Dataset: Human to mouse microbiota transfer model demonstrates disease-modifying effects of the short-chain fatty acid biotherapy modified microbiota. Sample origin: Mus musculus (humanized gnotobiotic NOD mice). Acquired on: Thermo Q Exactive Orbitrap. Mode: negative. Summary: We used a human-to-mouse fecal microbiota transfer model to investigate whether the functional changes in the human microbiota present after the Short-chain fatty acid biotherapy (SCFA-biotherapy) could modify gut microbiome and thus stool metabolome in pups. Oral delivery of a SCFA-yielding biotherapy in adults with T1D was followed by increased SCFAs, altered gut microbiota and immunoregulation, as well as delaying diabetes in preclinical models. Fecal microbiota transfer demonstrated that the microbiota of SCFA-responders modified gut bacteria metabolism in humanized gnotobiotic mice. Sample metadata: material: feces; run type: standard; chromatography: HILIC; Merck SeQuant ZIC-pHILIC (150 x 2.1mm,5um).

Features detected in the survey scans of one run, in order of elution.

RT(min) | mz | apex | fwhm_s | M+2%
0.27 | 122.036 | 4.8e4 | 13 | -
0.29 | 107.036 | 1.7e5 | 10 | -
0.29 | 145.052 | 8.4e4 | 10 | -
0.29 | 133.052 | 4.6e4 | 24 | -
0.34 | 177.078 | 3.2e4 | 14 | -
0.37 | 136.052 | 8.5e4 | 24 | -
0.62 | 132.057 | 1.3e5 | 4 | -
0.62 | 121.052 | 5.3e4 | 5 | -
0.62 | 148.052 | 5.1e4 | 12 | -
0.73 | 87.045 | 4.7e4 | 54 | -
0.88 | 132.057 | 1.1e5 | 4 | -
0.88 | 121.052 | 6.0e4 | 4 | -
1.02 | 121.052 | 1.7e5 | 4 | -
1.02 | 136.052 | 1.5e5 | 4 | -
1.02 | 163.062 | 1.2e5 | 4 | -
1.02 | 145.052 | 1.1e5 | 4 | -
1.02 | 124.052 | 9.5e4 | 4 | -
1.02 | 122.036 | 9.1e4 | 4 | -
1.02 | 148.052 | 8.2e4 | 4 | -
1.02 | 134.036 | 6.8e4 | 5 | -
1.02 | 120.057 | 6.6e4 | 4 | -
1.02 | 97.041 | 6.4e4 | 4 | -
1.02 | 150.067 | 6.4e4 | 4 | -
1.02 | 110.036 | 6.3e4 | 5 | -
1.02 | 92.025 | 6.2e4 | 5 | -
1.02 | 131.036 | 6.2e4 | 4 | -
1.02 | 95.025 | 6.2e4 | 6 | -
1.02 | 138.067 | 5.3e4 | 4 | -
1.02 | 125.036 | 4.4e4 | 4 | -
1.02 | 177.078 | 4.3e4 | 8 | -
1.02 | 161.046 | 3.7e4 | 5 | -
1.02 | 162.067 | 3.5e4 | 4 | -
1.10 | 101.981 | 1.2e5 | 37 | -
1.54 | 138.067 | 4.3e4 | 9 | -
1.66 | 101.981 | 1.2e5 | 109 | -
1.80 | 107.036 | 2.0e5 | 4 | -
1.80 | 145.052 | 9.1e4 | 5 | -
1.80 | 136.052 | 8.8e4 | 5 | -
1.80 | 110.036 | 4.8e4 | 5 | -
2.21 | 408.854 | 4.8e4 | 40 | -
